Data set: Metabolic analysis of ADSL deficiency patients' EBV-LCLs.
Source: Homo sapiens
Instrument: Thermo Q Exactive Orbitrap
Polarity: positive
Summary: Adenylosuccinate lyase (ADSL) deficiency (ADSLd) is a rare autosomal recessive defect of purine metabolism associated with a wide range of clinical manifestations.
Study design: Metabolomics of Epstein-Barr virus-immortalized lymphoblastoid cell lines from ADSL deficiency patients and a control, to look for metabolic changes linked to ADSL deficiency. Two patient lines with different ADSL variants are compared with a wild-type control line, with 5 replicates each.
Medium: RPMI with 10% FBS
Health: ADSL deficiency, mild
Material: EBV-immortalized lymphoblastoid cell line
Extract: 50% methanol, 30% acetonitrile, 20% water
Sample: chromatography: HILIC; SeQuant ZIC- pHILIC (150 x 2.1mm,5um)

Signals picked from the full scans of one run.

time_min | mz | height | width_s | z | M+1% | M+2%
8.13 | 112.076 | 1.0e5 | 68 | - | - | -
8.17 | 212.063 | 1.4e5 | 11 | - | - | -
8.19 | 241.155 | 6.3e5 | 180 | - | - | -
8.19 | 126.055 | 4.1e5 | 77 | - | - | -
8.19 | 332.185 | 3.0e5 | 167 | - | - | -
8.19 | 139.050 | 1.6e5 | 14 | - | - | -
8.22 | 98.984 | 2.9e5 | 15 | - | - | -
8.22 | 158.081 | 2.1e5 | 177 | - | - | -
8.22 | 198.113 | 1.9e5 | 91 | - | - | -
8.22 | 247.129 | 1.6e5 | 29 | - | - | -
8.22 | 107.070 | 1.4e5 | 24 | - | - | -
8.22 | 120.102 | 1.2e5 | 29 | - | - | -
8.22 | 406.203 | 1.2e5 | 106 | - | - | -
8.22 | 70.065 | 1.1e5 | 18 | - | - | -
8.22 | 171.120 | 1.1e5 | 18 | - | - | -
8.22 | 212.124 | 9.2e4 | 6 | - | - | -
8.22 | 101.074 | 8.3e4 | 15 | - | - | -
8.24 | 89.079 | 8.7e4 | 30 | - | - | -
8.24 | 112.039 | 8.5e4 | 71 | - | - | -
8.26 | 247.058 | 5.3e5 | 20 | - | - | -
8.26 | 140.071 | 1.2e5 | 23 | - | - | -
8.26 | 269.040 | 1.1e5 | 19 | - | - | -
8.28 | 156.102 | 3.1e5 | 27 | - | - | -
8.28 | 177.055 | 9.7e4 | 62 | - | - | -
8.28 | 291.022 | 8.0e4 | 15 | - | - | -
8.30 | 343.234 | 1.8e5 | 21 | - | - | -
8.30 | 151.032 | 1.5e5 | 98 | - | - | -
8.30 | 206.140 | 1.4e5 | 82 | - | - | -
8.32 | 197.089 | 2.8e5 | 16 | - | - | -
8.32 | 98.984 | 2.7e5 | 23 | - | - | -
8.32 | 140.011 | 2.6e5 | 173 | - | - | -
8.32 | 172.120 | 1.6e5 | 6 | - | - | -
8.32 | 264.159 | 1.0e5 | 35 | - | - | -
8.32 | 101.074 | 8.6e4 | 13 | - | - | -
8.32 | 168.102 | 8.3e4 | 32 | - | - | -
8.32 | 171.107 | 8.2e4 | 15 | - | - | -
8.34 | 276.196 | 2.1e5 | 111 | - | - | -
8.34 | 610.183 | 1.4e5 | 81 | - | - | -
8.34 | 158.118 | 1.0e5 | 81 | - | - | -
8.34 | 237.911 | 9.6e4 | 42 | - | - | -
8.36 | 296.150 | 8.0e4 | 51 | - | - | -
8.38 | 113.071 | 9.3e4 | 58 | - | - | -
8.38 | 786.162 | 8.5e4 | 21 | - | - | -
8.43 | 269.111 | 9.6e4 | 61 | - | - | -
8.43 | 101.074 | 9.0e4 | 33 | - | - | -
8.43 | 142.117 | 8.4e4 | 78 | - | - | -
8.43 | 224.186 | 7.9e4 | 47 | - | - | -
8.47 | 139.050 | 1.7e5 | 37 | - | - | -
8.47 | 423.183 | 8.1e4 | 5 | - | - | -
8.49 | 81.045 | 7.3e5 | 136 | - | - | -
8.49 | 107.060 | 9.6e4 | 18 | - | - | -
8.49 | 275.135 | 7.9e4 | 14 | - | - | -
8.51 | 127.087 | 2.6e5 | 124 | - | - | -
8.51 | 168.066 | 1.0e5 | 45 | - | - | -
8.51 | 202.922 | 8.7e4 | 51 | - | - | -
8.51 | 214.117 | 8.2e4 | 37 | - | - | -
8.57 | 105.042 | 3.9e5 | 80 | - | - | -
8.57 | 257.149 | 2.3e5 | 116 | - | - | -
8.57 | 180.087 | 1.6e5 | 19 | - | - | -
8.57 | 212.062 | 1.6e5 | 8 | - | - | -
8.57 | 360.047 | 9.3e4 | 71 | - | - | -
8.57 | 190.957 | 8.0e4 | 32 | - | - | -
8.59 | 159.077 | 1.9e5 | 22 | - | - | -
8.59 | 117.066 | 1.6e5 | 46 | - | - | -
8.59 | 344.091 | 1.5e5 | 19 | - | - | -
8.59 | 187.999 | 1.0e5 | 56 | - | - | -
8.59 | 362.023 | 9.5e4 | 44 | - | - | -
8.59 | 171.120 | 9.3e4 | 32 | - | - | -
8.59 | 151.087 | 8.8e4 | 77 | - | - | -
8.62 | 186.222 | 8.9e4 | 27 | - | - | -
8.64 | 206.114 | 2.4e5 | 18 | - | - | -
8.64 | 318.900 | 1.1e5 | 10 | - | - | -
8.64 | 173.081 | 8.7e4 | 16 | - | - | -
8.66 | 234.918 | 3.5e5 | 92 | - | - | -
8.66 | 296.052 | 1.5e5 | 51 | - | - | -
8.66 | 226.068 | 1.4e5 | 72 | - | - | -
8.66 | 296.918 | 1.1e5 | 40 | - | - | -
8.66 | 439.382 | 1.0e5 | 52 | - | - | -
8.68 | 204.123 | 5.5e5 | 5 | - | - | -
8.68 | 90.055 | 2.7e5 | 17 | - | - | -
8.68 | 185.056 | 1.5e5 | 15 | - | - | -
8.68 | 152.071 | 1.5e5 | 96 | - | - | -
8.68 | 103.087 | 1.3e5 | 32 | - | - | -
8.68 | 171.105 | 1.1e5 | 63 | - | - | -
8.68 | 259.092 | 1.0e5 | 13 | - | - | -
8.68 | 372.186 | 9.7e4 | 52 | - | - | -
8.68 | 171.107 | 8.3e4 | 32 | - | - | -
8.68 | 220.118 | 8.3e4 | 64 | - | - | -
8.68 | 124.082 | 7.9e4 | 77 | - | - | -
8.70 | 221.138 | 8.6e4 | 52 | - | - | -
8.74 | 168.946 | 3.5e5 | 101 | - | - | -
8.74 | 240.108 | 2.0e5 | 18 | - | - | -
8.74 | 212.063 | 1.2e5 | 10 | - | - | -
8.76 | 234.134 | 3.2e5 | 172 | - | - | -
8.76 | 263.074 | 1.6e5 | 30 | - | - | -
8.76 | 164.930 | 1.2e5 | 29 | - | - | -
8.76 | 162.076 | 8.1e4 | 61 | - | - | -
8.81 | 212.127 | 1.6e5 | 19 | - | - | -
8.81 | 212.112 | 1.1e5 | 34 | - | - | -
8.81 | 245.063 | 9.0e4 | 11 | - | - | -
